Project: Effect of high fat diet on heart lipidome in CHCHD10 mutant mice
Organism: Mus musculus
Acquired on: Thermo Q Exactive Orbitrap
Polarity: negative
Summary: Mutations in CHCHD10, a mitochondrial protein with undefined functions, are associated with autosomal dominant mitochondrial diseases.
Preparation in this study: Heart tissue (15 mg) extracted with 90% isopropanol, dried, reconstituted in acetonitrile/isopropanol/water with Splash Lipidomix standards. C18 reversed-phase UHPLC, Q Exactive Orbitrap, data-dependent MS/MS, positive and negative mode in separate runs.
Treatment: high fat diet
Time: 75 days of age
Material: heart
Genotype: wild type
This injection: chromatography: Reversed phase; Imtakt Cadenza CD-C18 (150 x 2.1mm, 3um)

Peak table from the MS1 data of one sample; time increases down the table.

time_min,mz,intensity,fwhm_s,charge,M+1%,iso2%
15.55,943.4473,1.0e5,12,1,49,-
15.55,786.4736,7.6e4,12,1,39,-
15.55,846.4566,7.5e4,8,-,-,-
15.55,1011.4355,5.4e4,11,-,-,-
15.57,830.4811,6.4e5,12,1,46,9
15.57,763.5610,4.0e5,13,1,43,-
15.57,803.4619,1.9e5,13,1,40,-
15.57,844.4807,6.7e4,11,-,-,-
15.57,966.4532,5.9e4,11,1,56,-
15.57,1495.0222,5.4e4,9,-,-,-
15.59,1068.6697,6.7e4,12,1,72,-
15.61,1165.6905,2.0e5,15,1,71,32
15.61,953.5392,1.1e5,12,1,54,-
15.61,1263.7189,9.8e4,12,1,113,-
15.61,910.5584,8.2e4,13,-,-,-
15.61,871.4492,5.5e4,14,1,53,-
15.63,838.5609,4.5e5,16,1,47,17
15.63,939.5260,1.2e5,9,-,-,-
15.63,969.5650,1.1e5,13,-,-,-
15.63,856.4994,9.8e4,14,-,-,-
15.65,839.5068,1.6e5,11,1,43,18
15.67,832.5497,3.1e5,13,1,50,-
15.67,860.5818,1.8e5,11,1,59,19
15.67,880.5105,1.4e5,12,1,53,28
15.67,748.4902,1.2e5,12,1,67,-
15.67,634.8812,8.3e4,28,-,-,-
15.67,847.5512,8.2e4,27,-,-,-
15.67,907.4931,6.9e4,11,-,-,-
15.67,939.9944,6.2e4,9,-,-,-
15.69,231.9315,2.6e5,96,-,-,-
15.69,1247.7247,2.5e5,13,1,70,32
15.69,712.4931,2.4e5,13,1,40,16
15.69,1500.0485,7.2e4,8,1,77,48
15.69,866.5912,6.7e4,11,1,49,-
15.69,897.5023,6.7e4,12,-,-,-
15.69,1315.7119,6.2e4,9,1,62,-
15.69,602.8912,5.1e4,15,-,-,-
15.71,825.5048,1.2e5,12,1,46,-
15.71,966.4699,8.9e4,9,1,46,-
15.71,914.4574,5.8e4,9,-,-,-
15.71,265.1476,5.5e4,21,-,-,-
15.73,847.4863,4.0e5,12,1,46,-
15.73,821.5298,3.2e5,12,1,49,20
15.73,898.4850,2.7e5,13,1,53,17
15.73,808.5138,2.1e5,18,1,52,-
15.73,837.4929,1.3e5,12,-,-,-
15.73,820.4682,1.2e5,11,1,61,39
15.73,1539.0351,1.1e5,9,1,104,55
15.73,915.4736,1.0e5,11,1,57,-
15.73,851.5185,8.9e4,8,1,47,-
15.73,905.4801,8.7e4,12,-,-,-
15.73,650.9493,6.6e4,25,-,-,-
15.73,971.5787,6.3e4,9,-,-,-
15.73,906.5493,5.6e4,14,-,-,-
15.73,983.4556,5.5e4,6,-,-,-
15.73,1561.0187,5.0e4,7,1,83,-
15.75,843.5105,3.4e5,12,1,50,17
15.75,860.4941,1.6e5,12,1,44,-
15.75,1517.0568,1.5e5,8,1,92,66
15.75,892.4661,1.5e5,11,1,56,49
15.75,811.4993,8.8e4,11,-,-,-
15.75,1526.0194,8.1e4,7,-,-,-
15.75,911.4976,8.0e4,12,1,70,-
15.75,312.1719,8.0e4,28,-,-,-
15.75,248.9217,7.9e4,23,-,-,-
15.75,960.4540,7.2e4,13,1,78,59
15.75,784.5493,5.7e4,9,-,-,-
15.75,888.4545,5.4e4,7,-,-,-
15.77,838.5194,3.2e5,12,1,50,-
15.77,846.4717,1.2e5,12,-,-,-
15.77,326.1875,9.0e4,25,-,-,-
15.77,859.4865,8.4e4,11,-,-,-
15.77,931.4958,7.7e4,14,2,73,-
15.77,1530.0713,7.1e4,11,1,93,-
15.79,902.5921,6.5e5,12,1,57,19
15.79,873.4993,1.2e5,11,1,50,-
15.79,791.4990,1.2e5,12,-,-,-
15.79,1508.0910,1.2e5,8,1,100,59
15.79,950.5840,9.1e4,12,1,59,-
15.79,970.5745,7.2e4,18,-,-,-
15.79,1544.0712,6.3e4,11,-,-,-
15.81,756.5515,3.1e5,12,1,20,-
15.81,795.5585,1.5e5,7,1,49,-
15.81,753.5985,8.4e4,11,-,-,-
15.81,768.5394,7.8e4,6,-,-,-
15.81,870.5894,7.7e4,8,-,-,-
15.81,740.5241,7.1e4,7,1,45,-
15.81,1552.0501,7.0e4,13,-,-,-
15.81,695.9951,6.0e4,5,-,-,-
15.83,893.5667,5.2e5,8,1,54,12
15.83,856.5099,2.6e5,7,1,69,42
15.83,834.5291,2.3e5,12,-,-,-
15.83,866.5475,2.3e5,8,-,-,-
15.83,1012.5499,1.9e5,7,1,52,-
15.83,1221.7472,1.8e5,10,1,81,34
15.83,961.5520,1.7e5,7,1,53,-
15.83,1585.1184,1.5e5,6,1,63,-
15.83,1006.5326,1.2e5,6,-,-,-
15.83,816.5561,1.0e5,7,-,-,-
15.83,928.5454,1.0e5,9,1,57,-
15.83,924.4995,9.5e4,9,-,-,-
15.83,842.4949,6.9e4,9,-,-,-
15.83,1029.5396,6.1e4,5,-,-,-
15.83,1080.5391,5.2e4,5,-,-,-
15.85,778.5695,2.0e5,9,1,54,-
15.85,924.5603,2.0e5,10,-,-,-
15.85,870.5549,1.0e5,9,-,-,-
15.85,737.4968,7.9e4,13,-,-,-
15.85,864.5769,7.1e4,13,-,-,-
15.85,732.5636,5.8e4,3,-,-,-
15.86,1581.0868,7.3e4,6,-,-,-
15.86,880.5890,7.1e4,7,-,-,-
15.86,1054.5224,5.4e4,6,-,-,-
15.88,986.5357,3.7e5,7,1,55,19
15.88,935.5327,3.1e5,12,1,62,-
15.88,1559.1008,2.0e5,9,1,133,-
15.88,908.5191,1.6e5,6,-,-,-
15.88,1594.0839,1.4e5,12,1,71,55
15.88,810.5283,1.4e5,12,1,32,-
15.88,1568.0697,1.3e5,7,1,105,-
15.88,999.4953,8.3e4,6,-,-,-
15.90,1002.5505,1.6e5,9,-,-,-
15.90,835.5336,1.5e5,10,-,-,-
15.90,964.5428,1.5e5,9,-,-,-
15.90,1055.5404,1.4e5,13,1,42,-
15.92,806.5355,4.1e5,13,1,45,-
15.94,1205.7527,3.7e5,14,1,67,-
15.94,797.5349,2.4e5,14,1,48,-
15.94,903.5350,2.3e5,28,-,-,-
15.94,998.4912,1.8e5,14,-,-,-
15.98,934.5237,4.1e5,26,-,-,-
15.98,212.8934,3.8e5,14,-,-,-
15.98,849.9241,3.0e5,13,-,-,-
15.98,981.5229,2.7e5,17,-,-,-
15.98,212.7682,1.3e5,15,-,-,-
16.00,694.9937,2.1e5,64,-,-,-
16.00,1466.9719,1.9e5,114,-,-,-
16.00,991.6401,9.2e4,11,-,-,-
16.02,212.5196,2.6e5,9,-,-,-
16.02,834.5659,2.3e5,17,1,45,-
16.02,894.5870,2.2e5,6,-,-,-
16.04,760.4932,4.2e5,11,-,-,-
16.04,1565.9624,2.7e5,257,-,-,-
16.04,847.5340,2.3e5,9,1,35,-
16.04,1366.9778,2.2e5,74,-,-,-
16.04,213.1445,5.8e4,15,-,-,-
16.06,294.1785,7.2e4,25,-,-,-
16.08,980.5166,4.4e5,24,-,-,-
16.08,902.5318,4.2e5,28,-,-,-
16.08,692.0007,2.8e5,40,-,-,-
16.08,887.5564,2.4e5,14,-,-,-
16.08,852.2129,1.6e5,9,-,-,-
16.09,814.5610,4.5e5,14,-,-,-
16.09,894.5503,4.0e5,9,1,59,-
16.09,812.5242,3.6e5,21,-,-,-
16.09,850.4273,3.1e5,7,-,-,-
16.09,761.4945,1.5e5,10,-,-,-
16.13,808.5363,2.2e5,14,1,25,-
16.13,1544.0690,2.1e5,9,1,113,-
16.13,1165.9883,1.6e5,39,-,-,-
16.13,233.1542,1.2e5,20,-,-,-
16.13,999.4959,9.9e4,13,-,-,-
16.13,964.5418,9.3e4,14,-,-,-
16.15,886.5535,5.5e5,23,-,-,-
16.15,1573.1216,1.2e5,7,-,-,-
16.17,866.5468,3.2e5,13,-,-,-
16.17,1002.5484,1.3e5,20,-,-,-
16.17,870.5573,1.0e5,10,-,-,-
16.19,859.5339,2.1e5,17,-,-,-
16.19,846.5910,1.4e5,3,-,-,-
16.19,1055.5386,1.2e5,14,1,90,-
16.19,297.2434,7.8e4,6,-,-,-
16.21,893.5669,5.7e5,15,1,38,-
16.21,691.0013,2.4e5,41,-,-,-
16.21,880.5892,2.1e5,13,-,-,-
16.21,928.5450,9.3e4,8,-,-,-
16.23,977.5386,5.0e5,10,1,63,22
16.23,694.4817,2.1e5,12,1,31,-
16.23,806.4969,1.9e5,13,1,37,-
16.23,1012.5503,1.3e5,10,-,-,-
16.23,1006.5326,1.1e5,13,-,-,-
16.23,960.5363,9.5e4,15,-,-,-
16.23,1221.7451,9.1e4,10,-,-,-
16.23,874.5601,7.6e4,17,-,-,-
16.23,1037.4947,6.9e4,15,1,92,-
16.25,1576.0746,3.4e5,9,1,97,58
16.25,921.5673,3.0e5,15,1,37,-
16.25,712.4925,1.1e5,12,-,-,-
16.25,1048.5049,7.2e4,8,-,-,-
16.25,798.5380,5.9e4,10,-,-,-
16.27,986.5353,3.6e5,17,1,53,23
16.27,935.5341,3.4e5,20,1,42,19
16.27,844.5506,2.8e5,12,1,50,-
16.27,855.4919,1.7e5,9,-,-,-
16.27,822.5663,1.5e5,13,-,-,-
16.27,961.5488,1.3e5,14,1,47,-
16.27,906.4872,1.1e5,9,1,76,-
16.27,900.4720,9.3e4,5,-,-,-
16.27,994.5235,8.8e4,6,-,-,-
16.27,1039.5044,8.3e4,10,-,-,-
16.27,991.6385,7.4e4,13,-,-,-
16.29,838.5007,6.4e5,10,1,53,-
16.29,800.5475,2.7e5,21,1,48,20
16.29,1206.7572,2.2e5,10,1,45,-
16.29,813.5265,1.4e5,12,-,-,-
16.29,908.5199,1.1e5,17,-,-,-
16.29,833.5103,7.6e4,9,-,-,-
16.29,733.5032,7.5e4,14,-,-,-
16.29,690.0049,6.8e4,14,-,-,-
16.29,1013.5547,6.0e4,10,-,-,-
16.29,547.5069,5.6e4,10,-,-,-
16.29,1002.5056,5.3e4,8,-,-,-
16.29,965.5421,5.0e4,8,-,-,-
16.31,839.5438,2.2e5,9,-,-,-
16.31,836.5807,1.7e5,10,1,55,-
16.31,221.1541,8.1e4,7,-,-,-
16.31,928.6076,7.4e4,9,-,-,-
16.31,1557.0958,6.9e4,5,-,-,-
16.31,952.5288,6.7e4,8,-,-,-
16.31,559.4729,6.4e4,21,-,-,-
16.31,830.4957,5.1e4,8,-,-,-
16.32,818.5170,2.3e5,10,1,48,-
16.32,236.1048,1.0e5,18,-,-,-
16.32,732.4977,8.8e4,9,-,-,-
16.32,784.5143,8.7e4,10,1,45,-
16.32,235.9257,8.5e4,8,-,-,-
16.32,1266.9834,8.2e4,12,-,-,-
16.32,906.6150,7.2e4,8,1,60,-
16.32,721.4797,6.4e4,6,-,-,-
16.32,346.0552,6.3e4,14,-,-,-
16.32,695.9947,6.0e4,10,-,-,-
16.34,1473.0805,2.3e5,8,1,79,35
16.34,767.5189,1.4e5,10,1,56,-
16.34,1453.0897,1.4e5,6,1,80,-
16.34,901.5359,7.5e4,7,-,-,-
16.36,1553.1278,5.5e5,10,1,108,57
16.36,883.5395,4.5e5,10,1,47,-
16.36,832.5442,2.7e5,8,-,-,-
16.36,799.5382,2.1e5,10,-,-,-
16.36,849.5412,8.3e4,10,-,-,-
16.36,951.5261,7.4e4,7,-,-,-
16.36,1467.1252,6.6e4,5,-,-,-
16.36,804.5187,6.0e4,12,-,-,-
16.36,294.1784,6.0e4,12,-,-,-
16.36,823.5493,5.9e4,5,-,-,-
16.36,848.5804,5.8e4,5,-,-,-
16.38,1450.1329,6.9e5,8,1,80,41
16.38,806.5387,1.8e5,16,-,-,-
16.38,720.4971,1.1e5,13,-,-,-
16.38,762.5728,8.3e4,8,-,-,-
16.38,634.8815,7.8e4,18,-,-,-
16.38,888.6454,7.6e4,7,-,-,-
16.38,945.5108,7.2e4,7,-,-,-
16.38,1543.0945,6.7e4,3,-,-,-
16.38,899.5126,6.7e4,7,-,-,-
16.40,877.5271,1.9e5,10,1,55,-
16.40,831.5247,1.9e5,8,-,-,-
16.40,814.5368,1.7e5,13,-,-,-
16.40,1518.1195,1.4e5,7,1,92,-
16.40,1579.1470,8.8e4,10,1,127,-
16.40,340.2023,5.9e4,10,-,-,-
16.42,860.5447,3.0e5,13,-,-,-
16.42,892.4885,2.2e5,9,1,45,-
16.42,716.5016,1.9e5,9,1,49,-
16.42,782.5359,1.6e5,9,1,57,-
16.42,833.5467,1.2e5,10,-,-,-
16.42,840.5734,7.0e4,7,-,-,-
16.44,325.1842,3.0e5,31,1,26,-
16.44,1559.0778,2.6e5,7,1,95,42
16.44,936.4534,1.2e5,8,-,-,-
16.46,918.4802,3.7e5,8,-,-,-
16.46,924.4980,3.0e5,9,1,83,-
16.46,919.5057,2.9e5,7,-,-,-
16.46,902.5181,2.9e5,8,1,64,-
16.46,339.1995,2.5e5,21,-,-,-
16.46,932.5037,1.4e5,6,1,36,-
16.46,297.1524,1.0e5,22,-,-,-
16.48,872.4863,3.8e5,7,1,45,-
16.48,208.6348,3.6e5,9,-,-,-
16.48,979.4525,3.3e5,10,-,-,-
16.48,231.9312,2.9e5,23,-,-,-
16.48,760.5215,1.2e5,14,-,-,-
16.50,1572.1675,3.5e5,7,1,99,52
16.50,747.4962,3.2e5,20,1,61,-
16.50,208.8855,1.7e5,8,-,-,-
16.50,694.9956,1.7e5,9,-,-,-
16.50,1567.0744,1.6e5,7,-,-,-
16.50,851.6296,1.4e5,7,-,-,-
16.50,1486.2062,1.4e5,3,-,-,-
16.50,208.7601,6.2e4,7,-,-,-
16.52,805.5390,3.0e5,18,-,-,-
16.52,772.6089,2.3e5,11,-,-,-
16.52,978.5480,1.9e5,9,-,-,-
16.52,723.6197,1.1e5,8,-,-,-
16.54,781.6310,5.3e5,9,-,-,-
16.54,1529.1270,4.4e5,9,1,118,-
16.54,810.5665,2.2e5,8,-,-,-
16.54,863.5591,2.0e5,21,-,-,-
16.54,799.6283,1.9e5,8,-,-,-
16.54,207.6352,1.4e5,8,-,-,-
16.57,1564.1991,6.5e5,8,1,78,45
16.57,956.5192,3.2e5,7,-,-,-
16.57,722.6161,2.4e5,7,-,-,-
16.57,206.7682,1.9e5,8,-,-,-
16.57,1558.1060,1.9e5,9,-,-,-
16.57,962.5336,1.5e5,7,-,-,-
16.59,206.6429,6.6e5,10,-,-,-
16.59,759.5179,3.4e5,14,-,-,-
16.59,206.8938,2.7e5,9,-,-,-
16.59,879.5306,8.3e4,11,-,-,-
16.61,825.9453,2.2e5,7,-,-,-
16.65,213.8259,1.9e5,7,-,-,-
16.67,797.5346,2.5e5,8,-,-,-
16.69,792.5518,5.8e5,7,-,-,-
16.69,221.6409,4.7e5,13,-,-,-
16.69,884.8562,4.6e5,9,-,-,-
16.69,864.5755,4.2e5,15,1,60,-
16.69,213.1469,1.2e5,8,-,-,-
16.71,793.5568,6.3e5,9,-,-,-
16.71,842.5472,6.0e5,10,-,-,-
16.71,732.4964,5.1e5,10,1,32,-
16.71,1265.9816,3.7e5,197,-,-,-
16.71,221.5154,1.6e5,10,-,-,-
16.75,852.6608,6.2e5,13,-,-,-
16.75,869.5674,4.1e5,15,-,-,-
16.77,822.5387,4.7e5,7,-,-,-
16.77,205.1478,2.4e5,8,-,-,-
16.80,325.1839,3.5e5,7,-,-,-
16.80,825.5060,2.6e5,10,-,-,-
16.82,914.5759,4.4e5,10,-,-,-
16.82,311.1684,3.6e5,16,-,-,-
16.82,761.9517,2.2e5,6,-,-,-
16.84,1596.1008,6.3e5,8,1,93,48
16.84,339.1994,3.0e5,7,-,-,-
16.86,832.5498,2.5e5,9,-,-,-
16.86,851.5211,2.3e5,9,-,-,-
16.86,872.4843,2.3e5,6,-,-,-
16.88,787.9407,2.2e5,6,-,-,-
16.90,908.5658,3.5e5,8,-,-,-
16.92,758.5134,5.1e5,13,1,69,61
16.92,860.5445,2.6e5,7,-,-,-
16.92,694.9929,2.5e5,6,-,-,-
16.94,772.5294,5.7e5,10,-,-,-
16.94,208.6439,7.1e4,7,-,-,-
16.96,902.5536,6.5e5,15,1,43,-
16.96,1584.1215,3.6e5,16,1,84,-
16.96,200.8934,2.2e5,10,-,-,-
16.98,1580.0927,5.7e5,5,-,-,-
16.98,200.6425,5.5e5,10,-,-,-
16.98,200.7680,1.6e5,7,-,-,-
16.99,720.4978,4.6e5,13,-,-,-
16.99,775.5484,3.9e5,13,-,-,-
16.99,932.5198,3.3e5,8,-,-,-
16.99,699.4968,2.5e5,9,-,-,-
17.03,1573.1029,5.9e5,17,-,-,-
17.03,1538.0624,4.5e5,8,1,68,-
17.03,769.5587,3.9e5,11,-,-,-
17.03,1366.9776,2.6e5,6,-,-,-
17.03,215.3903,7.9e4,9,-,-,-
17.05,890.5930,2.5e5,6,-,-,-
17.05,1575.1047,1.8e5,9,-,-,-
17.05,203.8557,7.7e4,9,-,-,-
17.07,1595.1196,5.1e5,14,-,-,-
17.07,929.5358,3.8e5,13,1,48,-
17.07,1559.0517,2.4e5,8,-,-,-
17.07,854.5310,1.5e5,13,-,-,-
17.07,740.5478,1.3e5,7,-,-,-
17.07,748.0590,7.1e4,8,-,-,-
17.09,1537.0717,3.1e5,8,-,-,-
17.09,207.1468,2.3e5,9,-,-,-
17.11,878.5546,4.5e5,13,1,63,35
17.11,904.6076,3.5e5,13,-,-,-
17.11,207.3977,7.5e4,9,-,-,-
17.13,867.5867,2.0e5,14,-,-,-
17.13,821.5505,1.9e5,11,-,-,-
17.13,847.4422,1.7e5,9,-,-,-
17.13,1512.0362,9.4e4,11,-,-,-
17.15,928.5693,1.8e5,10,-,-,-
17.17,873.5519,1.8e5,16,1,56,-
17.17,954.5411,1.6e5,14,-,-,-
17.17,964.5505,1.2e5,6,-,-,-
17.19,231.9314,2.8e5,49,-,-,-
17.19,235.9262,7.7e4,13,-,-,-
17.21,858.5233,2.7e5,12,1,37,-
17.21,831.5005,1.6e5,14,-,-,-
17.22,840.5762,4.0e5,12,1,63,-
17.22,953.5373,2.8e5,12,-,-,-
17.22,688.4930,2.5e5,15,1,42,-
17.22,894.5456,2.4e5,12,-,-,-
17.22,822.5669,2.2e5,12,-,-,-
17.22,872.4862,8.0e4,9,-,-,-
17.22,873.5044,5.1e4,6,-,-,-
17.24,899.5673,1.7e5,18,-,-,-
17.24,817.5717,1.5e5,5,-,-,-
17.24,1487.0321,1.3e5,7,-,-,-
17.24,1502.0188,1.2e5,6,-,-,-
17.24,689.5590,1.1e5,8,-,-,-
17.24,1489.0380,1.1e5,7,-,-,-
17.24,297.2435,6.9e4,15,-,-,-
17.26,723.5175,3.1e5,13,-,-,-
